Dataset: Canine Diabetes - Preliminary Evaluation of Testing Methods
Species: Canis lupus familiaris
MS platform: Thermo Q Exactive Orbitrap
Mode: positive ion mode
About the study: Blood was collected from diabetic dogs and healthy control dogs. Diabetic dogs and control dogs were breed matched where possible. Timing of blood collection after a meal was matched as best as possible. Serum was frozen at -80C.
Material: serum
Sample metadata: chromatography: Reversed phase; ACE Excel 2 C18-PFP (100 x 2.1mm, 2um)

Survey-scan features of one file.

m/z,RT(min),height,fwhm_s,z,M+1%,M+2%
122.0266,0.77,5.1e5,3,-,-,-
375.0614,0.77,2.8e5,3,-,-,-
186.0733,0.77,2.8e5,3,-,-,-
205.0238,0.77,2.7e5,2,-,-,-
163.0024,0.77,1.4e5,3,-,-,-
262.0154,0.77,1.1e5,2,-,-,-
141.0657,0.77,9.1e4,3,-,-,-
212.1022,0.77,8.9e4,2,-,-,-
220.0662,0.78,9.5e5,2,-,-,-
363.1297,0.78,9.4e5,2,-,-,-
177.0994,0.78,8.6e5,2,-,-,-
331.0968,0.78,8.2e5,2,-,-,-
341.1481,0.78,6.6e5,2,-,-,-
173.0554,0.78,4.6e5,3,-,-,-
385.1117,0.78,4.1e5,2,-,-,-
201.9831,0.78,3.9e5,3,-,-,-
379.0947,0.78,2.9e5,2,-,-,-
395.1615,0.78,2.7e5,1,-,-,-
180.0433,0.78,2.6e5,2,-,-,-
160.0731,0.78,1.7e5,2,-,-,-
264.0318,0.78,1.3e5,2,-,-,-
369.0447,0.78,1.2e5,2,-,-,-
191.9616,0.78,9.6e4,1,-,-,-
157.1221,0.78,8.8e4,7,-,-,-
104.0342,0.78,8.8e4,2,-,-,-
101.0346,0.78,8.7e4,3,-,-,-
143.0702,0.78,8.7e4,5,-,-,-
127.0500,0.78,8.2e4,1,-,-,-
333.0942,0.78,8.1e4,2,-,-,-
127.1116,0.78,7.8e4,5,-,-,-
119.0337,0.79,9.3e5,3,-,-,-
75.0440,0.79,8.5e5,3,-,-,-
106.0500,0.79,4.2e5,4,-,-,-
133.0967,0.79,3.7e5,2,-,-,-
130.0975,0.79,3.1e5,2,-,-,-
75.0263,0.79,3.0e5,4,-,-,-
306.0963,0.79,2.4e5,2,-,-,-
296.0465,0.79,2.3e5,2,-,-,-
91.0389,0.79,2.2e5,2,-,-,-
282.1177,0.79,2.0e5,3,-,-,-
158.0924,0.79,2.0e5,2,-,-,-
365.1043,0.79,2.0e5,2,-,-,-
237.0384,0.79,1.8e5,2,-,-,-
182.9503,0.79,1.7e5,2,-,-,-
289.1499,0.79,7.6e4,2,-,-,-
112.0281,0.80,5.0e5,1,-,-,-
95.5228,0.80,4.0e5,2,-,-,-
144.9920,0.80,3.7e5,4,-,-,-
273.1201,0.80,2.9e5,2,-,-,-
139.5309,0.80,2.8e5,8,-,-,-
220.9962,0.80,1.7e5,2,-,-,-
113.0234,0.80,1.7e5,10,-,-,-
157.0721,0.80,1.3e5,1,-,-,-
137.5265,0.80,7.0e5,3,-,-,-
131.0561,0.80,6.2e5,2,-,-,-
178.0244,0.80,5.3e5,2,-,-,-
243.0033,0.80,4.9e5,2,-,-,-
203.0144,0.80,4.5e5,3,-,-,-
310.1127,0.80,3.8e5,3,-,-,-
160.0478,0.80,3.4e5,3,-,-,-
135.0844,0.80,2.4e5,4,-,-,-
248.9466,0.80,2.3e5,2,-,-,-
238.9906,0.80,2.3e5,2,-,-,-
203.1384,0.80,1.7e5,2,-,-,-
143.1066,0.80,1.6e5,7,-,-,-
125.0959,0.80,1.5e5,36,-,-,-
160.9641,0.80,1.5e5,3,-,-,-
94.0052,0.80,1.4e5,4,-,-,-
204.0969,0.80,8.7e4,3,-,-,-
79.0178,0.81,8.9e5,3,-,-,-
113.0318,0.81,8.3e5,2,-,-,-
114.0551,0.81,3.8e5,8,-,-,-
73.0396,0.81,3.3e5,2,-,-,-
88.0505,0.81,1.9e5,2,-,-,-
222.0964,0.81,9.6e4,4,-,-,-
191.1021,0.82,8.5e5,3,-,-,-
152.0467,0.82,8.0e5,4,-,-,-
254.9707,0.82,2.4e5,3,-,-,-
173.0417,0.82,2.4e5,7,-,-,-
105.0673,0.82,2.1e5,2,-,-,-
263.9919,0.82,2.0e5,4,-,-,-
247.0418,0.82,7.9e4,2,-,-,-
81.0334,0.83,9.1e5,3,-,-,-
111.0440,0.83,8.3e5,4,-,-,-
147.0650,0.83,8.2e5,6,-,-,-
413.0955,0.83,8.0e5,3,-,-,-
122.5278,0.83,7.8e5,4,-,-,-
134.0445,0.83,7.0e5,3,-,-,-
231.0103,0.83,6.2e5,4,-,-,-
226.0553,0.83,5.2e5,6,-,-,-
177.0865,0.83,4.5e5,3,-,-,-
105.1041,0.83,4.1e5,3,-,-,-
132.0347,0.83,3.9e5,4,-,-,-
81.5205,0.83,3.7e5,4,-,-,-
111.0552,0.83,3.4e5,4,-,-,-
83.0491,0.83,2.9e5,4,-,-,-
192.0461,0.83,2.7e5,3,-,-,-
151.0275,0.83,2.7e5,2,-,-,-
143.5431,0.83,2.5e5,4,-,-,-
196.0632,0.83,2.3e5,4,-,-,-
275.1340,0.85,5.7e5,3,-,-,-
137.0801,0.85,4.3e5,4,-,-,-
159.0621,0.85,3.3e5,3,-,-,-
133.0495,0.85,2.3e5,6,-,-,-
111.0198,0.85,1.8e5,4,-,-,-
205.0815,0.86,8.9e5,4,-,-,-
200.0226,0.86,6.9e5,3,-,-,-
211.0429,0.86,6.4e5,2,-,-,-
154.0263,0.86,3.0e5,3,-,-,-
215.9953,0.86,1.1e5,3,-,-,-
147.0219,0.87,9.7e5,3,-,-,-
188.1023,0.87,4.3e5,4,-,-,-
103.0500,0.87,3.3e5,10,-,-,-
198.0251,0.87,2.3e5,3,-,-,-
206.1128,0.87,2.2e5,3,-,-,-
127.0753,0.87,1.9e5,86,-,-,-
122.0599,0.87,1.4e5,7,-,-,-
199.0624,0.88,3.9e5,3,-,-,-
72.0807,0.88,3.8e5,2,-,-,-
88.0756,0.88,3.8e5,22,-,-,-
149.9401,0.88,2.5e5,14,-,-,-
110.0086,0.88,1.9e5,14,-,-,-
158.9611,0.89,8.4e5,14,-,-,-
217.1541,0.89,7.8e5,3,-,-,-
278.0798,0.89,5.2e5,3,-,-,-
158.0026,0.89,4.0e5,14,-,-,-
88.0392,0.89,3.6e5,6,-,-,-
104.0340,0.89,2.5e5,4,-,-,-
226.1180,0.89,1.6e5,3,-,-,-
286.1136,0.89,1.5e5,4,-,-,-
139.0753,0.89,1.1e5,13,-,-,-
70.0126,0.91,8.8e5,6,-,-,-
133.0727,0.91,5.8e5,5,-,-,-
231.1446,0.91,5.5e5,2,-,-,-
172.9563,0.91,3.1e5,14,-,-,-
98.0574,0.91,3.0e5,3,-,-,-
186.9558,0.91,2.4e5,12,-,-,-
166.5415,0.91,1.2e5,4,-,-,-
245.1602,0.92,3.7e5,2,-,-,-
131.0814,0.92,2.6e5,4,-,-,-
154.0840,0.92,1.4e5,2,-,-,-
173.0916,0.93,8.8e5,3,-,-,-
81.5205,0.93,7.6e5,13,-,-,-
142.0244,0.93,7.3e5,3,-,-,-
211.0432,0.93,6.1e5,3,-,-,-
128.5208,0.93,5.9e5,3,-,-,-
198.0181,0.93,5.0e5,3,-,-,-
206.0879,0.93,4.8e5,3,-,-,-
143.0562,0.93,4.4e5,3,-,-,-
152.0219,0.93,4.1e5,4,-,-,-
143.5262,0.93,4.0e5,3,-,-,-
243.1443,0.93,3.1e5,3,-,-,-
212.1001,0.93,2.8e5,3,-,-,-
127.0864,0.93,2.2e5,3,-,-,-
274.0911,0.93,1.9e5,4,-,-,-
137.5262,0.93,1.9e5,4,-,-,-
147.1126,0.93,1.6e5,5,-,-,-
91.0244,0.93,1.4e5,16,-,-,-
140.9614,0.93,1.4e5,12,-,-,-
139.0626,0.94,5.0e5,3,-,-,-
184.0601,0.94,4.1e5,3,-,-,-
186.0871,0.94,2.5e5,2,-,-,-
111.0803,0.94,1.0e5,54,-,-,-
106.0496,0.94,8.8e4,5,-,-,-
146.0807,0.96,9.7e5,4,-,-,-
163.1095,0.96,7.3e5,2,-,-,-
279.1906,0.96,3.3e5,3,-,-,-
126.0219,0.96,1.7e5,4,-,-,-
162.9971,0.96,1.4e5,11,-,-,-
97.0759,0.96,1.0e5,5,-,-,-
116.1067,0.96,9.0e4,5,-,-,-
140.0292,0.96,8.3e4,7,-,-,-
132.0654,0.97,8.9e5,3,-,-,-
157.0606,0.97,6.4e5,3,-,-,-
129.1021,0.97,5.9e5,4,-,-,-
70.0649,0.97,5.8e5,3,-,-,-
168.0322,0.97,4.9e5,3,-,-,-
176.1042,0.97,4.9e5,4,-,-,-
122.0191,0.97,4.2e5,15,-,-,-
259.0593,0.97,3.2e5,3,-,-,-
136.5493,0.97,2.6e5,3,-,-,-
108.5364,0.97,2.6e5,12,-,-,-
130.0078,0.97,2.5e5,21,-,-,-
176.9714,0.97,2.3e5,9,-,-,-
186.9805,0.97,2.3e5,15,-,-,-
125.0414,0.97,2.2e5,3,-,-,-
111.0391,0.97,2.2e5,9,-,-,-
200.9952,0.97,2.1e5,14,-,-,-
160.0603,0.97,1.9e5,2,-,-,-
223.9879,0.97,1.7e5,13,-,-,-
106.9919,0.97,1.7e5,13,-,-,-
198.0758,0.97,1.5e5,3,-,-,-
116.0361,0.97,1.5e5,2,-,-,-
157.0969,0.97,1.4e5,2,-,-,-
151.0344,0.97,1.3e5,11,-,-,-
185.0229,0.97,1.1e5,13,-,-,-
190.0148,0.97,1.0e5,3,-,-,-
158.0811,0.97,1.0e5,3,-,-,-
125.0596,0.97,8.9e4,13,-,-,-
90.0196,0.97,8.5e4,8,-,-,-
